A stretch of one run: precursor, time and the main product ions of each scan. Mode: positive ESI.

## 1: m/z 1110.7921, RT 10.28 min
{"peak_list": [[158.9613, 0.23], [176.0652, 0.08], [200.9527, 0.11], [226.9120, 0.08], [226.9536, 1.00], [270.9697, 0.08], [294.9424, 0.09], [362.9264, 0.49], [404.9190, 0.07], [420.8932, 0.06], [430.9104, 0.48], [431.9152, 0.07], [498.8378, 0.06], [498.8979, 0.19], [500.9130, 0.08], [566.8876, 0.15], [567.8545, 0.06], [599.7493, 0.06], [634.8828, 0.08], [702.8690, 0.15], [770.8646, 0.07], [906.8391, 0.08]]}

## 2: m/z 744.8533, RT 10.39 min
{"peak_list": [[158.9573, 0.11], [200.9507, 1.00], [201.9531, 0.10], [203.9911, 0.05], [216.9196, 0.09], [218.9125, 0.05], [226.9488, 0.29], [227.9545, 0.05], [270.9748, 0.21], [336.9219, 0.17], [378.9248, 0.04], [382.9779, 0.05], [404.8839, 0.08], [404.9242, 0.05], [406.9488, 0.08], [422.8653, 0.05], [472.9062, 0.05], [583.8497, 0.04]]}

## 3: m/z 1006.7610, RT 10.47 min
{"peak_list": [[135.0022, 0.13], [158.9627, 0.08], [200.9494, 0.08], [226.9507, 1.00], [270.9725, 0.09], [294.9362, 0.16], [328.8814, 0.07], [336.9287, 0.08], [338.9741, 0.07], [362.8396, 0.07], [362.8680, 0.07], [362.9038, 0.09], [362.9382, 0.11], [394.8445, 0.08], [394.8858, 0.07], [396.9153, 0.07], [404.8832, 0.07], [420.8867, 0.06], [430.9032, 0.19], [498.8811, 0.12], [530.8553, 0.08], [566.8955, 0.13]]}

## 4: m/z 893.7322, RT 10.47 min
{"peak_list": [[158.9599, 0.26], [200.9518, 0.14], [216.9248, 0.45], [226.9489, 1.00], [284.9044, 0.07], [294.9210, 0.06], [317.1940, 0.14], [319.1945, 0.05], [352.8955, 0.18], [354.8802, 0.06], [362.9148, 0.12], [420.8537, 0.07], [420.8840, 0.23], [421.8902, 0.06], [430.9124, 0.06], [456.9285, 0.04], [488.8706, 0.07], [498.8912, 0.05], [639.4873, 0.05], [891.6690, 0.10], [891.7184, 0.11], [893.7241, 0.26]]}

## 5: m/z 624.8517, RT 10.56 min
{"peak_list": [[135.0037, 0.09], [158.9641, 0.22], [176.9667, 0.04], [200.9510, 0.09], [216.9234, 0.33], [218.9240, 0.11], [219.0421, 0.05], [226.9058, 0.04], [226.9492, 0.56], [264.2807, 0.04], [266.9236, 0.05], [288.0303, 0.05], [352.8772, 0.07], [415.9695, 0.06], [455.9194, 0.05], [477.9760, 0.14], [540.0115, 0.17], [540.9394, 0.05], [558.0122, 0.07], [621.9152, 0.07], [622.0258, 1.00], [623.0324, 0.25]]}

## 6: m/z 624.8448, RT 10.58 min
{"peak_list": [[158.9635, 0.33], [200.9505, 0.09], [216.9192, 0.18], [218.9161, 0.11], [226.9146, 0.04], [226.9494, 0.29], [265.2544, 0.04], [294.9383, 0.08], [333.9501, 0.04], [362.9312, 0.05], [393.9696, 0.06], [415.9489, 0.09], [455.9869, 0.05], [475.9858, 0.08], [477.9492, 0.06], [478.9934, 0.05], [494.0270, 0.05], [540.0107, 0.16], [558.0150, 0.05], [621.8098, 0.05], [622.0312, 1.00], [623.0367, 0.18]]}

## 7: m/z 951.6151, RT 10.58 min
{"peak_list": [[120.9661, 0.07], [135.0008, 0.07], [158.9636, 0.34], [200.9514, 0.23], [216.9102, 0.10], [218.9177, 0.06], [226.9537, 1.00], [228.9658, 0.07], [270.9730, 0.36], [294.9313, 0.08], [336.9276, 0.28], [352.8947, 0.09], [362.9247, 0.19], [404.9057, 0.08], [406.9373, 0.13], [430.9176, 0.16], [447.8897, 0.08], [474.8978, 0.08], [475.9157, 0.07], [540.8758, 0.21], [608.8870, 0.15], [616.5625, 0.07]]}

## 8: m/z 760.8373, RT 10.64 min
{"peak_list": [[134.9967, 0.12], [158.9630, 0.16], [200.9492, 0.18], [216.9235, 0.49], [218.9150, 0.24], [226.8947, 0.05], [226.9512, 1.00], [227.9478, 0.06], [243.9436, 0.05], [287.0551, 0.05], [294.9277, 0.09], [335.8677, 0.05], [336.9341, 0.09], [352.8892, 0.14], [354.8989, 0.12], [356.9917, 0.05], [362.9260, 0.08], [404.9064, 0.06], [420.8609, 0.09], [422.8747, 0.08], [430.9115, 0.08], [691.4855, 0.07]]}

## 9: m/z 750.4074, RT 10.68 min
{"peak_list": [[135.0035, 0.04], [158.9596, 0.05], [200.9558, 0.08], [216.9254, 0.14], [226.9527, 0.24], [243.9125, 0.07], [270.9763, 0.12], [276.8825, 0.04], [362.9275, 0.05], [420.8886, 0.05], [422.8976, 0.03], [616.5600, 0.22], [617.5563, 0.04], [617.5950, 0.04], [653.2654, 0.04], [709.2617, 0.10], [709.3807, 1.00], [710.2615, 0.05], [710.3836, 0.51], [711.3020, 0.13], [711.3862, 0.49], [712.3831, 0.09]]}

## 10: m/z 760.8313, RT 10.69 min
{"peak_list": [[135.0020, 0.06], [158.9650, 0.30], [200.9537, 0.16], [216.9233, 0.26], [218.8892, 0.07], [218.9205, 0.20], [221.8973, 0.04], [226.9504, 1.00], [270.9772, 0.05], [285.9218, 0.04], [286.0568, 0.04], [287.9468, 0.04], [294.9396, 0.11], [352.8597, 0.04], [352.9006, 0.12], [354.8875, 0.08], [362.9179, 0.14], [363.0271, 0.04], [420.8995, 0.06], [421.8895, 0.04], [497.9371, 0.04]]}

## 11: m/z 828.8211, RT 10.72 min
{"peak_list": [[158.9603, 0.20], [216.8837, 0.06], [216.9224, 0.31], [218.9218, 0.07], [226.9490, 1.00], [270.9747, 0.10], [284.9054, 0.07], [294.9376, 0.10], [352.8940, 0.17], [352.9868, 0.05], [353.9296, 0.04], [354.8972, 0.08], [362.9210, 0.11], [420.8886, 0.21], [421.2331, 0.06], [422.8767, 0.06], [430.9118, 0.07], [554.7792, 0.04], [825.6940, 0.04]]}

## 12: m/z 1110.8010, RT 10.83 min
{"peak_list": [[135.0018, 0.11], [158.9629, 0.26], [200.9511, 0.11], [226.9068, 0.18], [226.9488, 1.00], [228.9460, 0.08], [294.9087, 0.08], [362.9246, 0.46], [430.8165, 0.10], [430.9115, 0.92], [498.8480, 0.14], [498.8983, 0.40], [499.9076, 0.10], [500.8928, 0.06], [566.8959, 0.26], [634.8158, 0.07], [634.8917, 0.07], [702.8112, 0.06], [702.8605, 0.24], [704.4691, 0.06], [770.8542, 0.18], [838.8407, 0.07]]}

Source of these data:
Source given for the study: animalia
Instrument: maXis
Preparation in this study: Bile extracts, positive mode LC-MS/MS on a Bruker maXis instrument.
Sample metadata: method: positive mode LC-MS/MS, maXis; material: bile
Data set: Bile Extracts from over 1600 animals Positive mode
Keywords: Bile Acids, Animals, Bile Salts
